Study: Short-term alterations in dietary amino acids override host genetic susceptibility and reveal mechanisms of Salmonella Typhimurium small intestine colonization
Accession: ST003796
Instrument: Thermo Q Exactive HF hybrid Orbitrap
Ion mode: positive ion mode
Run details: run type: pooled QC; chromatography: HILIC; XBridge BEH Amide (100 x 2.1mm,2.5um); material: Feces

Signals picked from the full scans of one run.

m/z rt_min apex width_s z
412.977 5.56 8.3e5 3 -
227.968 5.56 5.1e5 4 -
433.265 5.56 4.1e5 5 -
104.053 5.56 2.7e6 5 -
102.055 5.56 5.7e5 5 -
496.938 5.56 3.9e5 3 -
162.124 5.57 4.5e5 5 -
117.762 5.57 5.7e5 4 -
685.358 5.57 3.8e5 7 1
226.155 5.58 2.6e6 6 1
92.037 5.58 7.0e5 55 -
118.412 5.59 5.4e5 5 -
257.147 5.60 8.8e5 3 -
140.068 5.60 1.1e6 5 -
324.132 5.62 1.2e6 2 1
106.086 5.62 7.7e5 5 -
213.123 5.62 4.5e5 6 -
74.096 5.62 2.9e6 2 -
312.132 5.62 1.5e6 2 1
298.116 5.62 1.0e6 2 1
271.105 5.62 9.5e5 2 1
389.239 5.62 9.1e5 7 1
427.195 5.62 8.8e5 2 1
722.312 5.62 7.8e5 6 1
524.248 5.62 7.3e5 3 1
204.123 5.63 1.1e6 4 1
342.142 5.63 8.8e5 3 1
486.292 5.63 8.5e5 5 1
382.245 5.63 6.6e5 3 1
634.211 5.63 5.6e5 6 -
370.174 5.63 4.9e5 3 1
262.119 5.63 4.7e5 4 -
116.071 5.64 5.1e5 4 -
332.218 5.65 8.0e5 5 1
373.244 5.65 4.9e5 5 1
300.192 5.65 4.1e5 6 -
383.229 5.66 4.7e5 5 -
304.187 5.66 1.6e6 5 1
397.185 5.66 4.8e5 3 1
283.140 5.66 4.1e5 5 1
223.108 5.67 1.6e6 4 1
403.255 5.67 9.1e5 4 1
409.244 5.67 6.0e5 5 1
86.097 5.67 5.3e5 12 -
264.134 5.67 1.2e6 3 1
360.213 5.67 7.2e5 7 1
431.250 5.67 4.4e5 7 -
189.087 5.67 4.3e5 4 -
281.149 5.67 4.3e5 4 -
306.145 5.67 3.9e5 4 -
359.229 5.68 2.9e6 4 1
162.076 5.68 2.4e6 11 1
184.064 5.68 9.4e5 4 -
346.197 5.68 8.3e5 7 -
668.434 5.68 7.9e5 6 1
558.186 5.69 2.4e6 4 1
286.140 5.69 1.3e6 4 -
274.176 5.69 1.1e6 9 1
297.144 5.69 1.0e6 5 1
535.089 5.69 1.0e6 3 1
102.091 5.69 8.6e5 4 -
345.213 5.69 8.0e5 4 -
168.066 5.69 7.7e5 5 -
401.239 5.69 6.7e5 6 1
318.202 5.69 6.3e5 4 -
291.163 5.69 5.7e5 5 2
505.193 5.69 3.9e5 5 1
285.155 5.69 9.9e5 5 1
514.160 5.69 9.6e5 4 -
357.213 5.69 4.9e5 6 -
216.142 5.69 4.6e5 6 -
286.176 5.69 1.3e6 10 1
657.308 5.69 6.8e5 5 1
171.738 5.69 6.5e5 3 -
227.103 5.69 4.9e5 4 -
320.145 5.70 2.5e6 4 1
260.160 5.70 1.4e6 7 1
616.282 5.70 1.0e6 6 -
87.044 5.70 6.9e5 4 -
258.108 5.70 3.9e5 5 -
221.095 5.70 1.5e6 4 -
447.208 5.70 1.2e6 4 -
533.325 5.70 1.2e6 9 1
544.312 5.70 1.1e6 4 1
176.128 5.70 8.4e5 4 -
519.116 5.70 7.8e5 6 -
498.288 5.70 7.7e5 6 1
130.050 5.70 7.6e5 6 -
378.169 5.70 6.1e5 4 -
266.134 5.70 5.4e5 3 -
400.182 5.70 4.7e5 3 -
351.176 5.70 4.6e5 4 -
473.224 5.70 4.5e5 4 -
284.124 5.70 4.4e5 4 -
337.171 5.70 4.3e5 3 -
337.106 5.70 4.0e5 3 -
334.139 5.70 3.9e5 4 -
480.278 5.70 3.9e5 7 -
104.071 5.71 2.7e6 4 1
243.134 5.71 1.7e6 5 1
172.166 5.71 1.5e6 4 -
316.187 5.71 1.3e6 5 -
111.148 5.71 8.8e5 3 -
578.230 5.71 7.8e5 3 -
241.082 5.71 7.6e5 4 -
205.082 5.71 6.4e5 4 -
231.098 5.71 6.0e5 3 -
249.108 5.71 5.5e5 4 -
312.192 5.71 5.0e5 5 -
310.161 5.71 5.0e5 4 -
262.128 5.71 4.9e5 3 -
630.308 5.71 4.6e5 5 2
242.158 5.71 4.4e5 5 -
384.115 5.71 3.0e6 5 -
272.160 5.71 1.2e6 4 -
224.078 5.71 1.2e6 4 -
208.064 5.71 9.7e5 4 -
356.155 5.71 7.8e5 4 -
555.133 5.71 7.3e5 5 1
358.197 5.71 6.0e5 5 -
264.108 5.71 5.8e5 5 -
362.155 5.71 5.7e5 4 -
344.145 5.71 5.0e5 4 -
84.045 5.71 4.3e5 6 -
517.178 5.72 1.9e6 4 1
186.087 5.72 1.8e6 4 1
268.093 5.72 8.5e5 4 -
440.112 5.72 8.2e5 4 -
171.740 5.72 5.8e5 2 -
295.129 5.72 5.1e5 4 -
871.366 5.72 5.1e5 2 -
294.119 5.72 5.0e5 4 -
86.060 5.72 4.7e5 4 -
245.150 5.72 4.5e5 4 -
213.087 5.72 4.5e5 4 -
206.048 5.72 4.4e5 4 -
408.143 5.72 4.2e5 5 -
241.155 5.72 2.8e6 5 -
303.071 5.72 1.7e6 4 1
170.601 5.72 6.9e5 3 -
205.101 5.72 4.3e5 5 -
403.182 5.72 4.3e5 2 -
190.107 5.73 1.0e6 6 -
385.118 5.73 4.7e5 5 -
539.159 5.73 1.0e6 5 -
342.129 5.74 2.4e6 4 1
661.267 5.74 5.1e5 4 -
138.055 5.74 1.1e6 11 -
170.604 5.74 4.6e5 2 -
245.077 5.74 4.5e5 4 -
155.093 5.74 3.9e5 7 -
413.124 5.75 5.3e5 4 1
102.128 5.75 4.7e5 25 -
276.158 5.75 8.7e5 4 2
147.121 5.75 5.9e5 5 -
416.229 5.75 4.4e5 6 -
404.186 5.75 5.1e5 5 -
143.082 5.75 5.0e5 4 -
325.053 5.75 4.2e5 3 -
310.176 5.76 9.7e5 5 1
621.327 5.76 8.9e5 8 1
279.134 5.77 1.4e6 18 1
246.134 5.77 4.5e5 4 1
271.122 5.78 4.7e5 5 -
402.161 5.79 1.7e6 11 1
122.071 5.79 1.1e6 3 1
144.048 5.80 4.3e5 5 -
209.103 5.81 1.5e6 4 1
423.090 5.81 1.1e6 7 1
146.129 5.81 5.2e5 6 -
221.092 5.82 4.3e5 7 -
407.116 5.83 2.3e6 7 1
700.334 5.87 4.1e5 5 -
132.102 5.88 7.1e5 18 -
446.261 5.88 3.8e5 16 -
233.150 5.89 5.9e5 6 1
104.071 5.90 4.2e5 6 -
228.146 5.91 1.8e6 6 1
126.136 5.91 6.7e5 2 -
508.275 5.91 4.8e5 6 -
486.292 5.91 5.7e5 8 1
86.060 5.92 5.2e5 3 -
189.123 5.94 1.8e6 11 1
688.388 5.94 5.6e5 8 -
211.105 5.94 5.6e5 4 -
123.044 5.95 2.6e6 2 -
80.131 5.95 1.6e6 2 -
282.142 5.95 6.4e5 5 1
168.066 5.96 8.0e5 8 -
708.429 5.96 5.0e5 10 1
468.242 5.96 4.2e5 7 1
182.070 5.96 4.0e5 5 -
223.108 5.97 1.1e6 6 -
434.189 5.97 6.0e5 5 1
788.430 5.98 6.6e5 8 1
512.270 5.98 6.5e5 6 -
810.412 5.98 6.3e5 6 1
353.179 5.98 4.4e5 5 -
260.160 5.98 1.3e6 8 -
74.096 5.99 2.9e6 4 -
119.049 5.99 2.7e6 2 -
91.055 5.99 1.7e6 3 1
137.079 5.99 1.2e6 7 -
286.176 5.99 7.1e5 12 -
490.287 5.99 6.0e5 7 1
92.037 5.99 5.2e5 29 -
204.063 5.99 1.2e6 4 1
121.065 5.99 4.1e5 5 -
331.197 5.99 4.1e5 6 -
95.049 6.00 1.1e6 6 1
230.125 6.00 8.0e5 5 1
147.044 6.01 2.8e6 5 -
91.055 6.01 1.7e6 4 1
363.155 6.01 6.7e5 4 1
119.049 6.01 2.8e6 2 1
213.123 6.01 7.3e5 7 -
224.139 6.01 5.0e5 6 -
403.255 6.01 4.2e5 6 -
306.145 6.02 8.7e5 5 -
345.213 6.02 7.4e5 5 1
664.399 6.02 4.5e5 4 -
363.169 6.02 4.4e5 6 -
359.229 6.02 1.1e6 6 -
860.428 6.02 3.9e5 4 -
381.211 6.02 3.9e5 7 -
349.139 6.03 7.0e5 7 1
663.898 6.03 6.1e5 5 1
250.128 6.03 5.2e5 7 -
123.055 6.03 4.3e5 6 -
138.103 6.04 1.2e6 5 1
297.144 6.04 5.9e5 11 -
357.213 6.04 5.8e5 9 -
401.239 6.04 5.7e5 10 -
881.407 6.04 4.9e5 5 -
518.153 6.04 1.9e6 4 1
795.430 6.04 1.1e6 4 1
359.061 6.04 9.1e5 6 -
859.425 6.04 8.7e5 4 -
516.299 6.04 6.3e5 5 -
404.193 6.04 5.2e5 5 1
304.187 6.04 4.8e5 10 -
113.107 6.04 4.4e5 7 -
318.202 6.04 4.3e5 5 1
316.187 6.05 9.6e5 9 -
330.202 6.05 7.5e5 9 -
81.034 6.05 4.9e5 5 -
202.071 6.05 4.2e5 5 -
337.079 6.06 2.9e6 5 -
310.128 6.06 2.2e6 5 1
289.139 6.06 1.5e6 4 1
592.309 6.06 1.2e6 5 1
255.097 6.06 7.4e5 6 -
375.224 6.06 6.2e5 6 1
221.096 6.06 5.1e5 4 -
456.281 6.06 9.8e5 10 1
454.158 6.06 9.5e5 4 1
294.155 6.06 7.6e5 5 -
678.351 6.06 4.5e5 5 1
154.050 6.06 3.9e5 5 -
271.140 6.07 1.0e6 5 1
272.160 6.07 3.8e5 5 -
148.060 6.07 4.4e5 4 -
160.097 6.07 1.3e6 6 -
138.055 6.07 7.7e5 2 -
614.291 6.08 1.1e6 3 1
158.092 6.08 1.0e6 9 1
478.264 6.08 6.7e5 2 -
245.150 6.08 5.6e5 7 -
423.221 6.08 5.6e5 2 -
397.206 6.08 4.3e5 3 -
338.169 6.08 4.2e5 5 -
350.121 6.09 2.5e6 2 1
174.113 6.09 1.5e6 5 1
389.132 6.09 1.4e6 2 1
70.065 6.09 8.4e5 2 -
495.297 6.09 6.5e5 5 1
722.315 6.09 5.5e5 7 1
311.121 6.09 2.6e6 2 1
347.095 6.09 1.1e6 2 1
244.079 6.09 7.6e5 2 1
217.068 6.09 4.9e5 2 -
226.045 6.10 6.4e5 3 1
160.034 6.10 1.3e6 1 -
138.055 6.10 8.1e5 4 1
72.081 6.11 3.1e6 3 -
162.050 6.11 1.5e6 4 1
196.181 6.11 5.0e5 5 -
700.333 6.11 4.8e5 8 -
298.025 6.11 4.2e5 6 -
122.063 6.11 4.3e5 5 -
170.163 6.12 8.0e5 7 -
165.131 6.13 1.5e6 6 1
116.066 6.13 4.8e5 3 -
193.151 6.15 2.4e6 5 1
70.065 6.15 2.5e6 3 1
72.081 6.15 9.2e5 3 -
351.264 6.15 5.8e5 9 1
201.052 6.15 6.2e5 5 -
365.067 6.15 5.1e5 4 1
297.080 6.15 4.7e5 5 -
223.034 6.15 3.9e5 5 -
74.096 6.17 2.3e6 2 -
228.022 6.17 2.1e6 5 1
499.972 6.17 1.1e6 5 -
431.984 6.18 1.4e6 5 1
363.997 6.18 1.2e6 5 1
567.959 6.18 6.8e5 5 1
116.066 6.18 4.5e5 5 -
703.933 6.18 4.3e5 6 -
74.096 6.19 2.6e6 2 -
499.905 6.19 4.7e5 5 -
118.086 6.19 1.5e6 3 -
635.946 6.19 5.6e5 5 -
736.857 6.19 4.6e5 6 -
1042.800 6.19 4.0e5 6 -
372.103 6.20 7.1e5 10 1
241.155 6.20 3.0e6 19 1
702.863 6.20 2.8e6 5 1
770.851 6.20 2.0e6 5 1
70.065 6.20 2.0e6 3 -
838.838 6.20 1.6e6 5 1
906.825 6.20 9.9e5 5 1
804.844 6.20 4.6e5 5 -
440.090 6.20 4.3e5 7 -
974.813 6.21 6.5e5 6 -
567.892 6.21 3.9e5 5 -
645.898 6.22 4.6e5 7 1
305.961 6.22 2.7e6 5 1
373.948 6.22 1.4e6 5 1
509.923 6.22 9.0e5 6 1
577.910 6.22 6.6e5 6 1
237.973 6.23 1.7e6 5 -
441.936 6.23 1.1e6 5 1
713.885 6.24 4.1e5 6 -
148.004 6.24 2.7e6 5 -
74.096 6.25 3.0e6 4 -
225.146 6.25 7.0e5 6 -
639.275 6.25 4.1e5 5 1
655.334 6.25 3.8e5 7 1
189.123 6.25 5.3e5 9 1
618.296 6.26 4.2e5 5 -
128.018 6.26 4.1e5 6 -
154.095 6.26 4.6e5 6 -
270.156 6.27 9.2e5 6 1
132.113 6.27 3.8e5 6 -
617.292 6.27 1.2e6 6 -
118.086 6.28 1.3e6 5 -
184.095 6.28 5.6e5 5 1
879.429 6.29 4.1e5 4 2
868.439 6.30 6.8e5 4 2
857.448 6.31 9.7e5 6 2
160.097 6.32 4.6e5 5 1
200.140 6.32 4.4e5 6 -
695.378 6.34 7.6e5 6 1
497.134 6.37 4.6e5 7 1
259.093 6.40 2.0e6 5 1
401.287 6.40 8.5e5 5 1
302.111 6.41 1.5e6 4 1
294.144 6.41 5.6e5 4 1
221.042 6.41 4.8e5 5 -
389.132 6.41 1.9e6 8 1
282.142 6.41 1.7e6 5 1
280.129 6.41 1.0e6 6 -
260.161 6.41 1.0e6 7 1
290.171 6.41 9.2e5 8 -
277.089 6.42 5.7e5 6 -
417.246 6.42 1.3e6 5 1
281.074 6.42 6.1e5 5 -
769.385 6.42 3.9e5 4 1
312.153 6.43 1.8e6 5 1
266.160 6.43 1.2e6 5 1
539.280 6.43 5.2e5 5 1
243.134 6.43 4.7e5 5 -
316.187 6.43 4.4e5 7 -
325.053 6.43 3.9e5 4 -
346.137 6.43 3.8e5 4 1
317.182 6.43 1.5e6 7 1
118.086 6.43 1.5e6 66 -
233.150 6.43 1.2e6 4 1
555.254 6.43 4.8e5 5 1
381.211 6.43 4.5e5 5 1
244.079 6.43 4.2e5 6 -
353.180 6.44 1.5e6 7 1
384.115 6.44 7.9e5 4 1
571.328 6.44 4.8e5 5 1
592.307 6.45 2.5e6 6 1
514.230 6.45 4.0e5 6 -
368.154 6.45 1.3e6 6 -
331.197 6.45 1.3e6 6 1
411.222 6.45 5.4e5 7 -
383.190 6.45 5.4e5 7 -
242.096 6.45 3.9e5 5 -
570.325 6.46 1.6e6 5 -
295.129 6.46 9.1e5 5 1
349.139 6.46 4.1e5 7 1
383.116 6.46 1.8e6 5 -
204.056 6.46 1.1e6 6 -
246.145 6.47 2.7e6 9 1
366.095 6.47 5.3e5 8 -
198.097 6.47 4.4e5 7 -
